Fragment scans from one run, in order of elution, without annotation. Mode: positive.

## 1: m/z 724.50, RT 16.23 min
# MZ | Abundance
722.416 | 196
719.359 | 228
718.218 | 379
717.345 | 178
717.210 | 849
716.394 | 217
715.357 | 178
712.457 | 200
712.403 | 189
710.411 | 339
709.415 | 842
708.437 | 275
707.417 | 487
706.422 | 563
705.413 | 1000
705.147 | 210
704.482 | 260
703.382 | 176
701.398 | 177
701.320 | 220
532.282 | 249
343.068 | 278

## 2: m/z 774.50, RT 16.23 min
# MZ | Abundance
772.540 | 414
771.466 | 93
770.499 | 202
769.437 | 97
767.484 | 99
761.578 | 147
760.581 | 249
760.228 | 132
759.571 | 595
759.355 | 120
758.569 | 1000
758.207 | 222
757.566 | 114
754.415 | 95
751.439 | 102
750.454 | 134
533.290 | 96
532.279 | 395
516.316 | 99
453.171 | 99
343.077 | 188
184.073 | 571

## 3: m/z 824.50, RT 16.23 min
# MZ | Abundance
822.536 | 298
822.376 | 224
821.530 | 237
821.415 | 243
820.523 | 437
820.407 | 552
819.383 | 376
817.572 | 327
816.567 | 799
816.448 | 200
812.537 | 331
811.349 | 198
810.594 | 199
807.442 | 210
803.429 | 210
802.361 | 209
801.450 | 191
533.287 | 235
532.278 | 1000
516.303 | 375
415.122 | 251
343.071 | 224

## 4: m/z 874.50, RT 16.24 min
# MZ | Abundance
872.554 | 224
871.444 | 222
865.503 | 399
864.541 | 333
863.421 | 267
862.603 | 266
861.587 | 367
861.372 | 265
860.604 | 1000
858.523 | 256
858.368 | 243
857.346 | 443
856.591 | 287
855.006 | 354
853.427 | 442
852.477 | 275
718.391 | 262
534.277 | 228
533.293 | 245
532.283 | 919
516.314 | 465
343.081 | 393

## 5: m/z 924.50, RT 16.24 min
# MZ | Abundance
919.508 | 329
918.556 | 378
917.354 | 349
914.990 | 239
912.396 | 237
911.407 | 277
909.467 | 257
907.525 | 507
906.540 | 308
905.576 | 277
905.449 | 337
905.108 | 247
904.613 | 445
902.466 | 306
901.515 | 265
649.184 | 300
647.187 | 284
631.231 | 247
556.277 | 325
532.281 | 1000
516.314 | 403
343.078 | 464

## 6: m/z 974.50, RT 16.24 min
# MZ | Abundance
972.570 | 145
972.333 | 152
970.579 | 171
969.574 | 373
968.552 | 170
968.448 | 150
965.492 | 220
963.499 | 157
963.462 | 125
961.556 | 144
958.463 | 169
954.533 | 144
952.517 | 199
951.424 | 207
951.307 | 293
647.176 | 150
533.274 | 183
532.280 | 1000
517.302 | 147
516.312 | 305
398.195 | 137
343.074 | 162

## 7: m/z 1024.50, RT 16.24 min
# MZ | Abundance
1022.342 | 204
1021.343 | 214
1020.410 | 214
1018.920 | 241
1015.582 | 231
1014.606 | 267
1013.605 | 364
1013.472 | 203
1011.602 | 239
1009.552 | 292
1009.220 | 248
1008.604 | 194
1006.593 | 203
1005.925 | 193
1004.570 | 211
1002.086 | 210
631.185 | 181
533.288 | 362
532.280 | 1000
516.300 | 235
416.214 | 234
343.075 | 228

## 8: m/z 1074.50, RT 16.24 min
# MZ | Abundance
1070.880 | 264
1066.508 | 340
1065.525 | 261
1064.031 | 276
1063.581 | 236
1062.634 | 237
1062.515 | 261
1061.243 | 261
1060.663 | 261
1060.341 | 236
1058.659 | 301
1057.388 | 248
1054.521 | 469
1053.595 | 366
1053.184 | 286
1052.494 | 260
1051.556 | 380
740.303 | 305
533.284 | 288
532.283 | 1000
416.220 | 247
343.077 | 411

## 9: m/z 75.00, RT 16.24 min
# MZ | Abundance
72.080 | 61
72.047 | 33
70.044 | 81
69.045 | 217
65.039 | 31
61.031 | 49
60.080 | 64
60.054 | 81
59.049 | 1000
58.867 | 46
55.054 | 32
54.006 | 32
53.003 | 169
51.024 | 38

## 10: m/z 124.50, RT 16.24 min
# MZ | Abundance
122.097 | 189
121.070 | 53
121.029 | 172
119.085 | 60
118.087 | 1000
117.063 | 96
114.093 | 88
109.077 | 86
107.066 | 171
106.068 | 50
103.054 | 59
91.055 | 172
81.069 | 101
77.038 | 51
73.067 | 75
72.081 | 108
70.064 | 122
66.049 | 55
65.039 | 173
59.073 | 220
59.050 | 363
58.066 | 840

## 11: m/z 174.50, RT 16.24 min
# MZ | Abundance
164.141 | 135
163.124 | 180
163.040 | 193
162.115 | 340
160.093 | 146
159.078 | 185
158.154 | 1000
158.104 | 153
157.088 | 240
150.025 | 246
149.024 | 701
143.086 | 143
135.112 | 264
135.043 | 667
133.065 | 337
130.069 | 148
121.028 | 133
109.064 | 136
107.048 | 229
105.069 | 258
79.055 | 134
73.064 | 168

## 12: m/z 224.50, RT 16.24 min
# MZ | Abundance
220.180 | 392
219.175 | 439
217.111 | 483
216.148 | 176
214.091 | 205
209.150 | 213
207.167 | 397
205.160 | 934
203.145 | 296
177.128 | 170
177.054 | 271
165.054 | 211
159.062 | 308
149.130 | 192
149.023 | 1000
145.101 | 217
129.069 | 218
119.083 | 183
95.085 | 172
93.070 | 273
91.053 | 169
55.053 | 172

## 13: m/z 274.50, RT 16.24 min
# MZ | Abundance
256.299 | 132
255.174 | 32
205.084 | 57
201.048 | 47
165.090 | 67
161.098 | 32
150.026 | 111
149.023 | 1000
121.029 | 49
57.069 | 37

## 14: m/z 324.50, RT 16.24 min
# MZ | Abundance
320.297 | 420
317.198 | 168
317.119 | 164
315.184 | 230
314.346 | 218
312.327 | 306
307.252 | 250
302.306 | 324
299.186 | 220
293.210 | 166
280.240 | 188
279.235 | 366
279.201 | 176
277.222 | 172
243.124 | 560
241.111 | 439
170.055 | 164
169.051 | 1000
167.035 | 881
165.092 | 334
141.057 | 224
125.023 | 262

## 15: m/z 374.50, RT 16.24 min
# MZ | Abundance
371.276 | 167
370.293 | 169
367.245 | 114
367.185 | 138
365.283 | 116
359.156 | 372
356.158 | 151
355.153 | 371
355.072 | 177
354.213 | 224
353.208 | 675
353.138 | 413
351.193 | 311
266.998 | 104
258.074 | 217
257.072 | 1000
201.046 | 183
193.100 | 191
157.102 | 142
149.024 | 268
135.112 | 113
119.050 | 118

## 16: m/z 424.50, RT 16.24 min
# MZ | Abundance
422.266 | 270
421.253 | 270
417.209 | 324
416.130 | 263
415.210 | 570
415.126 | 1000
411.267 | 328
410.170 | 351
409.330 | 242
409.181 | 521
408.288 | 363
407.284 | 590
389.267 | 231
377.163 | 321
373.157 | 417
355.149 | 276
343.078 | 523
273.066 | 382
267.124 | 500
191.087 | 233
119.085 | 567
119.051 | 258

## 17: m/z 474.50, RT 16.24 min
# MZ | Abundance
470.342 | 32
465.268 | 46
465.122 | 43
464.299 | 56
463.244 | 31
461.242 | 33
454.324 | 34
453.163 | 110
445.119 | 60
429.091 | 36
343.074 | 31
341.020 | 52
311.260 | 81
185.077 | 104
184.073 | 1000
125.000 | 54
104.107 | 251
86.097 | 46

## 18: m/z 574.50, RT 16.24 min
# MZ | Abundance
571.330 | 180
569.289 | 173
568.395 | 164
567.299 | 212
565.286 | 204
563.335 | 255
562.336 | 185
561.308 | 214
560.299 | 168
560.207 | 261
559.309 | 194
559.201 | 188
558.300 | 184
557.290 | 349
556.281 | 1000
555.296 | 311
554.362 | 174
553.287 | 222
551.303 | 284
535.384 | 174
497.220 | 171
494.334 | 167

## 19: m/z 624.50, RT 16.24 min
# MZ | Abundance
619.380 | 295
618.370 | 330
617.367 | 724
616.175 | 498
615.344 | 275
614.334 | 189
613.330 | 267
612.183 | 536
611.188 | 684
610.188 | 1000
607.349 | 196
604.323 | 195
603.303 | 177
532.283 | 180
427.342 | 268
391.327 | 226
361.277 | 588
356.075 | 194
355.071 | 662
343.078 | 723
305.117 | 213
221.085 | 220

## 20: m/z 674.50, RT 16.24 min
# MZ | Abundance
672.458 | 358
671.340 | 189
670.323 | 237
669.287 | 195
668.370 | 225
664.393 | 407
663.427 | 363
662.398 | 594
661.388 | 1000
661.260 | 412
660.441 | 318
660.285 | 193
659.264 | 411
657.443 | 199
657.354 | 393
656.330 | 243
655.358 | 454
652.429 | 310
616.166 | 192
532.277 | 342
429.087 | 231
343.077 | 270

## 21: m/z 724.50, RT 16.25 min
# MZ | Abundance
722.413 | 146
721.359 | 123
719.370 | 167
719.213 | 168
717.222 | 352
715.432 | 144
715.305 | 190
714.313 | 167
712.269 | 167
710.433 | 178
709.409 | 439
707.422 | 172
706.430 | 272
705.409 | 1000
705.129 | 117
704.472 | 138
702.364 | 127
701.386 | 127
532.278 | 149
425.139 | 129
415.118 | 170
343.073 | 334

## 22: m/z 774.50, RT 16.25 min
# MZ | Abundance
772.547 | 394
769.453 | 141
769.266 | 104
768.506 | 133
763.420 | 170
760.572 | 438
760.225 | 137
759.573 | 502
759.219 | 197
758.571 | 1000
758.382 | 124
758.219 | 173
757.380 | 136
756.569 | 126
754.431 | 116
753.364 | 126
750.442 | 125
533.293 | 106
532.280 | 369
453.172 | 108
343.074 | 161
184.073 | 510

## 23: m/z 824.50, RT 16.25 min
# MZ | Abundance
820.516 | 103
820.412 | 234
819.402 | 150
817.580 | 215
816.566 | 403
814.458 | 121
813.474 | 112
812.522 | 205
811.464 | 163
806.396 | 129
805.246 | 101
804.499 | 120
801.458 | 102
534.281 | 144
533.290 | 205
532.279 | 1000
530.174 | 119
517.312 | 112
516.310 | 430
494.326 | 182
415.131 | 167
343.076 | 134

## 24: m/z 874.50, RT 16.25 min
# MZ | Abundance
867.487 | 302
866.434 | 242
864.515 | 317
863.426 | 667
861.634 | 496
861.565 | 315
861.443 | 278
860.600 | 910
859.551 | 241
859.343 | 375
858.494 | 313
857.622 | 432
857.378 | 724
856.989 | 266
856.559 | 519
854.466 | 325
547.338 | 328
533.290 | 287
532.281 | 1000
517.300 | 253
516.317 | 329
343.074 | 544

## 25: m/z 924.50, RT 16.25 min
# MZ | Abundance
924.491 | 447
922.514 | 447
922.000 | 460
919.604 | 276
919.338 | 316
918.371 | 313
917.337 | 629
912.503 | 366
910.582 | 288
909.333 | 301
906.586 | 405
905.964 | 364
905.614 | 495
904.599 | 756
904.468 | 481
901.422 | 390
824.252 | 373
647.175 | 495
533.282 | 340
532.276 | 1000
516.307 | 512
343.074 | 618

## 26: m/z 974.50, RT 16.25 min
# MZ | Abundance
972.501 | 284
972.273 | 277
971.561 | 198
970.587 | 310
970.447 | 246
969.584 | 446
966.510 | 222
964.556 | 300
963.846 | 220
958.575 | 237
957.392 | 235
954.284 | 306
952.603 | 259
952.443 | 228
952.288 | 229
951.304 | 299
951.170 | 212
647.180 | 195
533.281 | 225
532.281 | 1000
516.305 | 209
343.077 | 227

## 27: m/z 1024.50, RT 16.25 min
# MZ | Abundance
1021.609 | 219
1020.315 | 154
1018.818 | 161
1016.472 | 161
1015.359 | 162
1014.622 | 291
1013.602 | 283
1011.541 | 193
1009.647 | 209
1009.590 | 160
1009.243 | 170
1007.557 | 176
1006.757 | 217
1004.608 | 153
1004.343 | 225
1001.626 | 152
647.189 | 167
533.283 | 182
532.276 | 1000
516.305 | 203
416.220 | 150
343.073 | 217

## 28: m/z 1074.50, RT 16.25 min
# MZ | Abundance
1072.505 | 276
1071.113 | 407
1070.694 | 289
1068.251 | 305
1068.136 | 306
1064.704 | 288
1063.515 | 490
1063.127 | 305
1061.744 | 288
1059.601 | 303
1058.602 | 319
1056.627 | 333
1055.262 | 360
1055.099 | 315
1052.881 | 401
1051.609 | 474
647.194 | 305
556.287 | 283
533.277 | 308
532.281 | 1000
416.213 | 327
343.083 | 413

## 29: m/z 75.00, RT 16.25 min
# MZ | Abundance
70.066 | 58
69.044 | 247
61.039 | 83
61.030 | 88
60.080 | 33
60.053 | 96
59.050 | 1000
53.038 | 51
53.000 | 101
51.023 | 30

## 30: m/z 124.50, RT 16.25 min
# MZ | Abundance
122.094 | 86
121.029 | 192
119.088 | 55
118.085 | 1000
114.090 | 54
113.106 | 67
109.064 | 57
107.076 | 81
106.065 | 75
93.057 | 62
91.053 | 78
81.069 | 95
79.051 | 106
77.039 | 88
73.063 | 121
72.079 | 155
65.038 | 162
59.072 | 154
59.048 | 335
58.065 | 892
55.053 | 81
51.021 | 85

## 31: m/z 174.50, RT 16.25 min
# MZ | Abundance
171.148 | 192
170.095 | 249
163.120 | 151
163.039 | 187
162.121 | 179
159.066 | 207
158.153 | 1000
158.097 | 279
149.023 | 708
135.114 | 157
135.044 | 393
133.063 | 358
130.066 | 173
117.073 | 164
109.065 | 199
107.048 | 192
106.061 | 145
105.071 | 173
93.064 | 212
89.059 | 148
81.067 | 153
65.039 | 159

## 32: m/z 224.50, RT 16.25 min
# MZ | Abundance
222.116 | 323
220.182 | 384
219.174 | 412
217.109 | 181
214.255 | 171
214.088 | 260
205.160 | 906
203.143 | 208
165.058 | 240
161.098 | 201
159.068 | 330
149.022 | 1000
147.113 | 162
145.103 | 167
121.029 | 160
105.068 | 162
95.085 | 222
93.068 | 323
91.052 | 243
79.054 | 161
73.064 | 184
55.053 | 190

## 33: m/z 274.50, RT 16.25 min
# MZ | Abundance
256.303 | 122
249.203 | 38
205.088 | 79
201.047 | 38
165.094 | 42
150.027 | 122
149.025 | 1000
121.031 | 31
57.070 | 41

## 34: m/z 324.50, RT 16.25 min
# MZ | Abundance
321.219 | 229
320.292 | 308
318.304 | 262
317.117 | 208
315.179 | 311
314.341 | 246
312.325 | 434
307.187 | 200
302.297 | 237
301.134 | 198
295.227 | 252
293.210 | 209
291.199 | 237
279.893 | 181
279.232 | 265
243.120 | 496
241.108 | 336
169.047 | 957
167.033 | 1000
165.092 | 322
141.055 | 221
125.023 | 467

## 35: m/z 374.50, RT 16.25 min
# MZ | Abundance
372.265 | 145
371.271 | 219
370.293 | 184
367.250 | 115
367.184 | 136
365.167 | 112
359.155 | 441
356.150 | 119
355.149 | 432
355.068 | 153
354.212 | 211
353.206 | 573
353.137 | 300
351.198 | 335
258.076 | 156
257.072 | 1000
201.045 | 149
193.100 | 222
157.100 | 162
149.023 | 288
133.064 | 112
85.028 | 125

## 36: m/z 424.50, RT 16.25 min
# MZ | Abundance
421.232 | 213
420.338 | 252
419.212 | 268
416.123 | 273
415.214 | 256
415.121 | 1000
410.341 | 298
409.161 | 396
408.285 | 465
407.282 | 411
407.213 | 216
403.248 | 263
389.275 | 269
377.164 | 364
373.156 | 357
343.073 | 670
317.246 | 209
273.067 | 381
267.126 | 227
207.032 | 212
119.085 | 671
112.894 | 273

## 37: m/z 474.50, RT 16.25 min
# MZ | Abundance
470.357 | 31
465.279 | 35
463.249 | 39
453.173 | 78
452.297 | 34
445.122 | 49
429.088 | 32
341.020 | 48
311.258 | 70
258.114 | 36
185.078 | 184
184.075 | 1000
125.000 | 48
104.108 | 175
86.097 | 36

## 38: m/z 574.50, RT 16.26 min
# MZ | Abundance
572.400 | 314
571.313 | 201
569.312 | 289
568.405 | 233
567.339 | 224
564.337 | 236
563.341 | 200
560.325 | 199
560.206 | 331
559.298 | 223
559.214 | 227
557.373 | 203
557.289 | 347
556.287 | 1000
555.289 | 326
553.286 | 289
552.412 | 242
551.300 | 202
516.311 | 199
494.321 | 306
464.282 | 240
284.189 | 202

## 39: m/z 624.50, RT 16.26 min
# MZ | Abundance
621.301 | 191
620.397 | 191
618.362 | 156
617.365 | 607
617.174 | 203
616.424 | 255
616.174 | 293
613.327 | 171
613.180 | 255
612.179 | 479
611.362 | 182
611.180 | 692
610.181 | 1000
603.301 | 160
587.361 | 154
532.285 | 159
427.335 | 208
391.319 | 166
361.276 | 400
355.070 | 381
343.072 | 521
221.084 | 157

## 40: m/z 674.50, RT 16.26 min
# MZ | Abundance
674.503 | 201
671.457 | 196
671.321 | 166
669.304 | 246
664.416 | 300
663.405 | 200
663.302 | 445
662.401 | 579
661.387 | 1000
661.257 | 422
659.377 | 205
659.263 | 475
657.349 | 334
656.372 | 288
655.360 | 278
653.320 | 228
651.329 | 213
651.181 | 163
532.279 | 188
429.095 | 213
343.071 | 419
341.015 | 158

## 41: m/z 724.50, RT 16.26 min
# MZ | Abundance
722.426 | 339
721.425 | 251
720.251 | 178
719.335 | 212
718.220 | 373
717.318 | 183
717.229 | 401
715.395 | 188
713.387 | 240
711.407 | 291
710.408 | 534
709.421 | 502
708.416 | 438
707.409 | 278
706.408 | 426
705.423 | 1000
705.137 | 175
704.485 | 301
701.246 | 277
532.285 | 197
513.122 | 232
343.076 | 396

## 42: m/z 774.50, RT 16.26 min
# MZ | Abundance
772.539 | 399
771.514 | 133
770.526 | 214
769.437 | 178
768.523 | 123
761.575 | 107
761.394 | 109
761.257 | 103
760.591 | 248
759.570 | 637
759.229 | 177
758.575 | 1000
758.234 | 219
757.390 | 161
754.449 | 167
751.471 | 195
750.453 | 160
647.174 | 146
533.289 | 100
532.287 | 318
343.079 | 160
184.075 | 581

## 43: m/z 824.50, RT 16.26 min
# MZ | Abundance
822.532 | 261
821.536 | 280
821.399 | 223
820.526 | 606
820.424 | 775
819.352 | 465
817.562 | 604
816.563 | 652
814.474 | 242
813.455 | 241
812.549 | 277
810.602 | 240
808.559 | 490
807.571 | 230
804.551 | 249
804.371 | 276
800.465 | 311
533.287 | 467
532.276 | 1000
516.309 | 333
503.304 | 262
343.070 | 498

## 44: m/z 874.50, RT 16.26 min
# MZ | Abundance
872.548 | 195
869.720 | 193
869.457 | 186
868.505 | 213
868.429 | 223
867.489 | 292
865.558 | 261
864.373 | 204
862.257 | 193
861.590 | 574
860.589 | 1000
858.625 | 203
858.419 | 252
857.374 | 328
856.544 | 328
855.458 | 582
853.407 | 242
647.173 | 184
556.286 | 226
533.297 | 244
532.274 | 543
343.072 | 399

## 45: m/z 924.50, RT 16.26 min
# MZ | Abundance
922.522 | 397
921.535 | 291
921.350 | 292
919.468 | 185
918.528 | 162
918.328 | 210
917.462 | 178
917.315 | 307
910.961 | 177
908.271 | 233
907.564 | 193
905.641 | 208
904.627 | 434
904.468 | 184
902.594 | 159
887.414 | 174
647.190 | 326
534.285 | 184
533.286 | 253
532.279 | 1000
516.310 | 401
343.074 | 367

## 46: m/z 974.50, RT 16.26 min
# MZ | Abundance
974.487 | 187
970.563 | 136
970.215 | 151
969.591 | 330
968.577 | 200
966.547 | 157
965.515 | 157
965.407 | 143
964.555 | 164
963.357 | 184
960.575 | 200
957.718 | 141
956.344 | 156
955.333 | 213
952.306 | 235
951.293 | 319
647.187 | 252
540.331 | 159
533.291 | 240
532.275 | 1000
516.306 | 283
343.073 | 294

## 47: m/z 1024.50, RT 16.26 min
# MZ | Abundance
1022.850 | 205
1019.461 | 329
1017.585 | 195
1015.583 | 348
1013.499 | 216
1011.473 | 369
1009.505 | 266
1009.216 | 195
1008.630 | 185
1006.427 | 224
1005.563 | 225
1003.326 | 419
1002.575 | 366
647.180 | 181
534.288 | 254
533.290 | 329
532.278 | 1000
517.305 | 287
516.308 | 213
473.213 | 239
416.225 | 198
343.073 | 246

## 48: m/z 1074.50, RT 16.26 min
# MZ | Abundance
1070.472 | 306
1069.255 | 244
1065.703 | 273
1064.824 | 365
1062.553 | 350
1060.656 | 667
1059.525 | 242
1057.380 | 257
1057.243 | 272
1054.458 | 241
1053.606 | 729
1052.890 | 241
1051.136 | 361
1042.870 | 240
1035.422 | 239
772.693 | 258
647.197 | 465
533.276 | 292
532.278 | 1000
516.313 | 287
416.216 | 363
343.076 | 374

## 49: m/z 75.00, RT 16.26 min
# MZ | Abundance
72.080 | 48
72.046 | 58
70.065 | 95
69.045 | 199
65.040 | 46
61.028 | 76
60.081 | 71
60.047 | 44
59.050 | 1000
56.049 | 34
54.004 | 33
53.039 | 62
53.002 | 141
50.015 | 40

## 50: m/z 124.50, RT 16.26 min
# MZ | Abundance
122.098 | 92
121.094 | 84
121.029 | 151
119.086 | 74
118.086 | 1000
117.069 | 64
114.088 | 119
108.078 | 96
100.073 | 64
94.063 | 77
93.056 | 107
91.052 | 91
80.048 | 68
77.039 | 90
73.064 | 109
72.079 | 106
67.054 | 58
65.038 | 168
59.071 | 166
59.049 | 356
58.065 | 396
55.054 | 66

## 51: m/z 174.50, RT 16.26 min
# MZ | Abundance
170.099 | 148
163.037 | 402
159.154 | 159
158.152 | 1000
156.085 | 156
149.021 | 672
146.060 | 146
135.042 | 505
133.063 | 130
132.078 | 144
129.068 | 143
128.062 | 275
121.082 | 129
121.028 | 157
117.060 | 145
115.050 | 144
107.048 | 130
105.070 | 242
102.088 | 173
93.067 | 158
91.051 | 164
57.069 | 146

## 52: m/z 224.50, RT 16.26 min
# MZ | Abundance
220.185 | 406
219.175 | 595
214.251 | 193
211.173 | 218
209.157 | 268
207.164 | 190
205.159 | 632
195.127 | 251
193.162 | 207
165.054 | 254
163.040 | 253
159.067 | 455
149.025 | 1000
147.078 | 181
143.085 | 178
141.071 | 262
141.004 | 288
93.071 | 267
91.055 | 291
77.040 | 217
73.064 | 198
69.070 | 224

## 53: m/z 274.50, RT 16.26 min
# MZ | Abundance
270.275 | 53
257.301 | 34
256.300 | 125
205.084 | 67
165.090 | 46
150.025 | 127
149.023 | 1000
121.025 | 34

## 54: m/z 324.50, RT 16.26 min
# MZ | Abundance
320.292 | 293
318.301 | 270
317.187 | 173
315.183 | 256
313.324 | 173
312.327 | 363
304.299 | 166
302.304 | 327
297.170 | 180
295.230 | 239
279.231 | 269
277.895 | 183
277.214 | 333
243.122 | 471
241.106 | 374
197.925 | 220
169.048 | 822
168.035 | 287
167.034 | 1000
165.090 | 384
141.055 | 249
125.022 | 504

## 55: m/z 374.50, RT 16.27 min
# MZ | Abundance
371.270 | 384
371.156 | 107
370.292 | 315
369.196 | 100
367.186 | 146
365.169 | 150
359.157 | 247
358.287 | 106
356.148 | 135
355.151 | 365
355.074 | 99
354.211 | 143
353.206 | 534
353.138 | 438
351.196 | 252
258.072 | 134
257.070 | 1000
201.047 | 141
193.099 | 145
191.175 | 102
157.098 | 124
149.022 | 330

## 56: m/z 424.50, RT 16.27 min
# MZ | Abundance
422.251 | 251
421.224 | 354
419.202 | 361
417.211 | 280
416.129 | 260
415.210 | 245
415.122 | 1000
411.231 | 367
409.297 | 314
409.192 | 279
409.156 | 253
408.285 | 605
407.276 | 247
399.261 | 223
377.170 | 287
373.159 | 534
343.075 | 677
323.256 | 242
273.070 | 335
221.087 | 242
119.086 | 559
119.051 | 253

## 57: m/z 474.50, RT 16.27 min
# MZ | Abundance
470.347 | 32
465.298 | 37
465.127 | 45
464.305 | 47
463.245 | 50
454.178 | 36
453.168 | 108
445.122 | 58
429.095 | 39
341.018 | 59
311.258 | 72
258.111 | 44
221.085 | 31
185.077 | 101
184.074 | 1000
125.000 | 47
104.107 | 237
86.097 | 45

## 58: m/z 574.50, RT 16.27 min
# MZ | Abundance
569.276 | 399
568.393 | 329
567.298 | 346
566.385 | 314
565.354 | 219
564.320 | 229
563.334 | 366
561.327 | 547
560.203 | 481
559.208 | 447
557.359 | 270
557.280 | 374
556.279 | 1000
555.288 | 378
553.290 | 404
552.408 | 248
551.299 | 248
535.380 | 279
494.317 | 420
464.287 | 280
284.186 | 302
239.148 | 211

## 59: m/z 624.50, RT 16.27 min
# MZ | Abundance
620.381 | 252
619.373 | 270
618.375 | 347
617.361 | 792
617.175 | 320
616.171 | 730
615.344 | 291
613.334 | 457
612.374 | 221
612.180 | 375
611.364 | 228
611.183 | 854
610.185 | 1000
605.320 | 284
603.294 | 252
391.321 | 234
361.274 | 380
356.074 | 274
355.067 | 633
345.073 | 251
343.074 | 871
221.083 | 213

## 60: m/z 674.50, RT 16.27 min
# MZ | Abundance
674.505 | 200
671.344 | 347
664.162 | 251
663.393 | 344
662.393 | 292
661.389 | 1000
661.262 | 361
660.456 | 494
660.263 | 180
659.378 | 233
659.275 | 510
656.327 | 186
654.391 | 214
653.402 | 237
653.297 | 185
651.315 | 266
532.271 | 204
465.300 | 216
371.227 | 179
355.075 | 227
343.077 | 493
341.021 | 180

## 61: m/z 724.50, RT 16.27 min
# MZ | Abundance
722.423 | 249
717.380 | 199
717.214 | 519
715.347 | 253
713.368 | 293
712.418 | 213
711.422 | 288
710.462 | 163
710.423 | 377
709.407 | 357
708.418 | 227
706.422 | 385
705.426 | 1000
704.490 | 222
703.352 | 212
702.371 | 207
701.381 | 285
701.247 | 182
647.173 | 184
399.149 | 167
343.077 | 457
184.073 | 167

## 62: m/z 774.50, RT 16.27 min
# MZ | Abundance
772.540 | 325
770.485 | 107
769.439 | 175
768.515 | 87
768.309 | 95
767.505 | 125
761.590 | 144
761.444 | 114
760.582 | 291
760.228 | 104
759.572 | 310
759.371 | 89
758.572 | 1000
758.223 | 122
754.435 | 165
752.492 | 86
751.461 | 124
750.458 | 97
533.291 | 93
532.282 | 295
343.077 | 218
184.074 | 501

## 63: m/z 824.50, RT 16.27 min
# MZ | Abundance
822.543 | 318
821.529 | 301
821.424 | 309
820.516 | 325
820.417 | 407
819.370 | 292
817.576 | 503
817.431 | 219
816.572 | 861
814.400 | 194
811.522 | 193
809.423 | 218
806.561 | 371
804.435 | 209
803.415 | 208
761.447 | 234
533.280 | 394
532.279 | 1000
516.306 | 606
503.298 | 197
473.204 | 209
343.078 | 363

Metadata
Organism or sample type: Homo sapiens
MS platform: TripleTOF 5600+
Sample: clinical group: NASH without carcinoma; method: SWATH positive mode; material: serum
Title: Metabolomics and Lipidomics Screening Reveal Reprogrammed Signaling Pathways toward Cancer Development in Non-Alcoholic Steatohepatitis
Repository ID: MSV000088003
